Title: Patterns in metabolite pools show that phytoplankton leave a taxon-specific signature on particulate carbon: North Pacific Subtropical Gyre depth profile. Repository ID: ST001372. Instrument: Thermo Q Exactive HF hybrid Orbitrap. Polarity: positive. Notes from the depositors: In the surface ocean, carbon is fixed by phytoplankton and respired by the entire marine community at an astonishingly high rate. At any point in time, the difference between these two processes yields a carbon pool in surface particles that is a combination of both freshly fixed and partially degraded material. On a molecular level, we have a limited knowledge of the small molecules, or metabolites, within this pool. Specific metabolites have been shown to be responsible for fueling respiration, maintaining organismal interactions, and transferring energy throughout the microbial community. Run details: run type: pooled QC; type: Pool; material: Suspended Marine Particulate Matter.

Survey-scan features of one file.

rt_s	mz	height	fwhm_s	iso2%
478	94.546	6.8e4	21	-
479	111.021	3.5e5	9	-
479	319.139	3.4e4	3	-
479	196.597	3.7e4	2	-
480	116.017	3.6e4	26	-
480	247.166	3.4e4	3	-
481	156.991	1.6e5	6	-
481	223.097	2.2e5	2	-
481	195.123	1.5e5	5	-
481	177.055	1.4e5	3	-
481	179.107	6.7e4	18	-
482	188.563	1.6e5	4	-
482	190.050	7.8e4	17	-
483	131.035	6.8e4	6	-
484	195.123	1.4e5	1	-
485	111.021	3.4e5	5	-
485	331.191	4.5e4	3	-
486	433.222	2.4e5	3	-
486	141.047	1.5e5	2	-
486	450.249	1.3e5	3	-
486	297.628	4.5e4	2	-
486	249.185	3.4e4	4	-
486	116.053	1.0e5	2	-
486	127.039	8.2e4	2	-
486	224.166	3.6e4	3	-
486	195.123	1.4e5	2	-
486	183.140	5.5e4	4	-
487	267.196	3.9e4	4	-
488	94.546	6.7e4	6	-
490	156.991	1.6e5	8	-
490	424.327	4.0e4	7	-
490	141.047	4.2e5	1	-
490	111.044	2.2e5	1	-
490	195.123	1.5e5	4	-
490	99.045	1.4e5	2	-
490	115.039	1.4e5	2	-
490	126.055	1.3e5	2	-
490	110.060	1.1e5	1	-
490	98.061	1.0e5	1	-
490	96.045	9.1e4	2	-
490	111.056	6.9e4	2	-
490	112.076	6.6e4	1	-
490	128.071	5.9e4	2	-
490	114.055	5.7e4	2	-
490	140.071	5.1e4	2	-
490	144.066	4.6e4	2	-
490	105.043	4.5e4	2	-
490	100.040	4.2e4	3	-
490	138.055	4.1e4	2	-
490	142.086	3.6e4	2	-
491	95.050	2.4e5	7	-
491	223.163	2.1e5	19	-
491	183.140	5.8e4	19	-
491	188.564	1.6e5	9	-
491	216.940	3.4e4	99	-
492	131.035	7.4e4	6	-
493	90.009	3.5e4	5	-
494	225.196	4.5e5	21	-
494	195.123	1.3e5	4	-
494	277.107	4.6e4	2	-
494	347.186	4.0e4	3	-
495	127.039	5.5e5	1	-
495	141.047	2.9e5	1	-
495	111.044	2.1e5	2	-
495	195.123	1.4e5	2	-
495	99.045	1.2e5	1	-
495	126.055	9.7e4	2	-
495	96.045	6.5e4	1	-
495	98.061	5.8e4	1	-
496	156.991	1.6e5	7	-
496	260.555	7.7e4	3	-
496	226.200	5.9e4	21	-
497	94.546	7.0e4	4	-
497	281.117	3.4e4	3	-
497	127.039	4.2e5	1	-
497	141.047	3.1e5	1	-
497	95.050	2.1e5	3	-
497	195.123	1.5e5	2	-
497	111.044	1.3e5	2	-
497	126.055	9.5e4	2	-
497	99.045	6.8e4	1	-
499	94.546	7.8e4	8	-
499	167.999	1.1e5	470	-
500	95.050	2.2e5	4	-
500	195.123	1.2e5	7	-
500	213.018	3.5e4	3	-
501	182.136	6.5e5	17	-
503	95.050	1.7e5	1	-
503	156.991	1.6e5	11	-
503	94.546	6.4e4	7	-
504	304.691	1.7e5	304	-
504	90.009	3.4e4	9	-
505	111.021	3.6e5	30	-
505	195.123	1.2e5	5	-
505	273.254	6.5e4	10	-
506	228.196	3.5e5	9	-
506	188.564	1.3e5	8	-
506	315.159	1.1e5	3	-
506	250.178	4.7e4	8	-
507	129.128	4.4e4	4	-
507	141.047	1.3e5	1	-
508	95.050	1.8e5	5	-
508	94.546	6.7e4	5	-
508	305.192	6.3e4	262	-
508	216.096	5.8e4	11	-
509	188.564	1.6e5	11	-
510	136.062	4.1e5	5	-
510	95.050	1.8e5	3	-
510	141.047	1.3e5	4	-
510	316.248	3.8e4	3	-
511	528.375	4.3e4	5	-
512	156.991	1.5e5	8	-
512	131.035	8.8e4	22	-
512	172.170	7.5e4	4	-
512	276.015	4.8e4	7	-
512	440.286	1.4e5	5	-
512	269.211	4.4e4	9	-
513	127.050	4.6e4	5	-
513	95.050	2.5e5	4	-
514	235.133	2.6e5	3	-
514	349.195	8.4e4	4	-
514	375.217	5.4e4	3	-
514	271.003	4.1e4	9	-
514	199.169	9.1e4	6	-
514	217.122	7.9e4	3	-
514	111.117	3.8e4	6	-
514	217.180	3.4e4	6	-
515	94.546	6.9e4	5	-
516	196.550	6.9e4	13	-
516	195.123	1.3e5	7	-
516	141.047	1.0e5	2	-
516	127.039	9.5e4	2	-
516	343.227	1.1e5	3	-
516	325.216	3.5e4	3	-
517	311.185	3.5e5	3	-
517	356.243	8.5e4	3	-
517	396.275	7.1e4	4	-
517	203.604	4.2e4	3	-
517	361.237	3.5e4	4	-
517	284.041	6.3e4	10	-
519	90.009	3.5e4	9	-
519	111.021	3.6e5	5	-
519	94.546	8.5e4	9	-
520	343.296	8.9e4	3	-
521	195.123	1.0e5	5	-
521	201.589	5.6e4	3	-
521	351.217	4.9e4	3	-
522	156.991	1.4e5	9	-
523	131.035	8.5e4	7	-
524	195.123	1.0e5	4	-
524	188.564	1.3e5	8	-
524	184.037	3.9e4	290	-
525	111.021	3.3e5	9	-
525	95.050	1.5e5	5	-
525	432.239	5.0e4	3	-
526	195.102	4.4e5	5	-
526	141.047	1.1e5	1	-
527	167.070	1.2e5	5	-
527	396.275	4.4e4	3	-
528	196.550	6.6e4	7	-
530	111.020	3.2e5	1	-
530	394.280	3.6e4	4	-
530	90.009	3.4e4	13	-
531	299.201	7.3e4	9	-
532	188.564	1.3e5	8	-
533	94.546	7.9e4	6	-
533	156.991	1.5e5	6	-
533	295.191	8.7e4	3	-
533	277.180	3.6e4	3	-
533	358.259	3.6e4	3	-
534	351.217	9.4e4	3	-
534	267.159	4.0e4	4	-
534	293.211	5.9e4	3	-
535	275.201	4.4e4	3	-
535	95.050	2.3e5	19	-
536	188.564	1.3e5	3	-
536	124.544	2.5e5	366	-
536	195.123	1.2e5	11	-
536	317.211	5.0e4	3	-
536	181.048	1.0e5	278	-
536	315.190	8.9e4	3	-
536	289.107	8.3e4	3	-
536	141.047	6.6e4	3	-
537	307.227	7.4e4	3	-
537	325.238	5.6e4	3	-
537	156.991	1.4e5	5	-
537	193.102	5.2e4	3	-
537	199.988	6.7e5	11	-
537	314.185	5.0e5	3	5
537	135.097	1.7e5	3	-
537	359.243	1.6e5	3	-
537	192.096	1.4e5	3	-
537	313.179	8.6e4	3	-
537	268.180	4.8e4	3	-
538	195.123	1.2e5	2	-
538	307.097	1.2e5	3	-
538	216.096	6.1e4	40	-
542	291.123	3.2e5	3	-
542	195.123	1.4e5	4	-
542	141.047	1.2e5	3	-
542	231.116	5.0e4	6	-
543	166.991	4.2e4	435	-
543	209.077	8.7e4	34	-
543	199.988	6.7e5	5	-
544	196.550	7.4e4	54	-
544	230.248	6.8e4	4	-
544	216.096	5.9e4	15	-
544	307.227	5.0e4	2	-
544	188.564	1.6e5	10	-
545	274.090	4.9e4	15	-
545	417.228	5.0e4	3	-
545	329.005	4.7e4	10	-
546	194.022	1.0e5	392	-
546	327.008	5.4e4	9	-
546	301.285	4.2e4	4	-
546	249.149	7.8e4	3	-
546	231.138	3.4e4	3	-
547	272.222	4.2e4	3	-
547	95.050	1.6e5	3	-
547	376.260	5.0e5	3	-
547	393.286	4.2e5	3	-
547	156.991	1.4e5	27	-
547	398.242	8.4e4	3	-
548	421.318	3.5e5	3	-
548	90.009	3.7e4	9	-
548	498.328	1.2e5	4	-
548	351.217	9.8e4	3	-
548	94.546	8.5e4	10	-
548	396.275	5.8e4	3	-
548	368.244	5.6e4	3	-
548	95.050	1.7e5	2	-
548	315.196	4.5e4	4	-
548	167.107	4.2e4	5	-
550	95.050	1.6e5	3	-
550	195.123	1.0e5	8	-
551	199.988	6.5e5	2	-
551	297.206	8.1e4	3	-
551	141.047	7.2e4	3	-
552	165.983	7.8e4	618	-
552	123.551	6.7e4	250	-
552	376.249	5.8e4	3	-
552	337.199	4.3e4	2	-
552	103.038	3.8e4	52	-
552	117.028	3.4e4	125	-
552	331.191	1.0e5	3	-
552	94.547	7.5e4	6	-
553	208.099	1.3e5	3	-
553	417.228	7.1e4	3	-
553	295.191	2.9e5	3	-
553	228.612	7.4e4	3	-
553	249.185	5.3e4	4	-
553	290.269	3.3e4	4	-
554	199.988	6.5e5	4	-
554	95.050	2.0e5	2	-
554	321.243	4.4e4	2	-
555	195.123	1.0e5	5	-
555	94.547	7.4e4	5	-
555	213.019	4.4e4	1	-
555	95.050	1.7e5	5	-
557	209.077	7.5e4	4	-
557	216.096	4.9e4	11	-
557	315.196	4.3e4	4	-
557	351.217	1.1e5	3	-
558	199.988	6.2e5	5	-
558	333.206	1.6e5	3	-
558	94.546	7.7e4	6	-
558	368.244	3.7e4	3	-
558	317.211	3.5e4	6	-
559	141.047	7.8e4	1	-
561	321.243	9.3e4	3	-
561	419.243	2.3e5	3	-
561	94.546	8.6e4	8	-
561	401.233	4.2e4	3	-
562	436.270	8.4e4	3	-
562	290.639	3.7e4	3	-
562	136.062	4.5e5	1	-
562	141.047	1.7e5	1	-
562	127.039	1.2e5	1	-
562	299.201	5.7e4	3	-
562	273.185	3.7e4	3	-
564	243.196	3.5e4	4	-
564	199.988	6.4e5	5	-
564	216.096	4.8e4	17	-
565	95.050	1.3e5	6	-
565	94.546	8.1e4	11	-
565	452.322	3.9e4	4	-
566	333.206	1.4e5	3	-
566	315.196	4.1e4	4	-
567	95.050	2.2e5	4	-
567	325.216	3.5e4	3	-
567	265.180	3.5e4	4	-
568	199.988	6.4e5	2	-
569	290.638	2.0e5	3	-
569	355.227	1.6e5	3	-
569	298.625	7.6e4	4	-
569	401.233	7.2e4	6	-
569	327.232	6.7e4	3	-
569	442.259	6.0e4	3	-
569	311.152	5.5e4	3	-
569	373.238	4.3e4	3	-
570	321.243	9.9e4	3	-
570	239.128	8.0e4	3	-
570	295.191	3.9e4	6	-
570	313.235	3.5e4	8	-
571	153.993	6.6e5	344	-
571	227.983	6.4e5	1	-
571	114.559	6.0e5	1	-
571	95.044	5.6e5	1	-
571	181.015	5.3e5	1	-
571	158.986	5.0e5	1	-
571	180.073	4.8e5	1	-
571	94.546	4.7e5	1	-
571	152.995	3.9e5	520	-
571	184.986	3.8e5	1	-
571	158.961	3.3e5	1	-
571	94.547	2.7e5	1	-
571	141.983	2.4e5	1	-
571	181.988	2.4e5	1	-
571	132.035	2.4e5	1	-
571	165.068	2.4e5	1	-
571	192.062	2.3e5	1	-
571	124.041	2.2e5	1	-
571	198.017	2.2e5	1	-
571	183.010	1.8e5	1	-
571	215.983	1.7e5	1	-
571	188.564	1.6e5	16	-
571	141.051	1.6e5	1	-
571	226.012	1.5e5	1	-
571	153.011	1.5e5	1	-
571	197.993	1.5e5	1	-
571	138.995	1.4e5	280	-
571	111.522	1.4e5	1	-
571	186.956	1.3e5	1	-
571	207.018	1.2e5	2	-
571	186.981	1.2e5	4	-
571	133.530	1.1e5	1	-
571	111.520	1.1e5	1	-
571	115.558	9.4e4	1	-
571	128.951	8.7e4	1	-
571	113.017	8.2e4	1	-
571	147.031	8.0e4	350	-
571	167.982	7.9e4	1	-
571	90.507	7.8e4	2	-
571	182.033	7.6e4	1	-
571	262.050	6.2e4	2	-
571	115.059	5.8e4	1	-
571	115.060	4.8e4	2	-
571	292.163	4.6e4	23	-
571	197.047	4.1e4	2	-
571	155.987	3.9e4	357	-
571	225.987	3.6e4	4	-
572	419.243	3.8e5	3	-
572	317.211	1.0e5	3	-
572	299.201	9.6e4	3	-
573	417.228	3.8e4	3	-
573	156.991	1.9e5	4	-
573	211.170	3.6e4	33	-
573	224.012	5.0e5	241	-
573	136.062	4.6e5	3	-
573	95.050	2.4e5	8	-
573	127.039	2.0e5	1	-
573	141.047	1.6e5	1	-
573	213.018	8.3e4	2	-
573	96.045	5.2e4	1	-
573	110.060	4.9e4	2	-
573	126.055	4.4e4	2	-
573	105.043	4.4e4	2	-
573	223.015	4.3e4	4	-
573	333.206	4.1e4	3	-
573	291.253	4.1e4	9	-
574	123.545	8.1e4	282	-
575	195.020	1.8e5	370	-
575	223.064	4.7e4	4	-
575	308.280	4.3e4	8	-
575	209.077	7.1e4	25	-
575	297.243	5.0e4	4	-
576	188.564	1.2e5	7	-
576	352.306	5.7e4	8	-
576	216.095	4.9e4	9	-
577	419.243	1.5e5	3	-
577	290.638	5.4e4	3	-
577	335.279	4.1e4	8	-
577	401.233	5.4e4	3	-
577	436.270	1.1e5	3	-
577	180.159	4.2e4	2	-
578	251.164	8.1e4	4	-
578	556.370	6.3e4	4	-
579	133.033	3.5e4	3	-
579	136.062	4.3e5	2	-
579	123.046	1.9e5	302	-
579	141.047	1.4e5	1	-
579	195.123	1.2e5	98	-
579	231.116	6.1e4	1	-
581	293.211	1.2e5	3	-
581	273.185	5.6e4	3	-
581	95.050	1.3e5	5	-
582	256.227	3.5e4	6	-
584	337.105	6.9e4	3	-
584	325.201	3.6e4	3	-
584	321.131	1.4e5	4	-
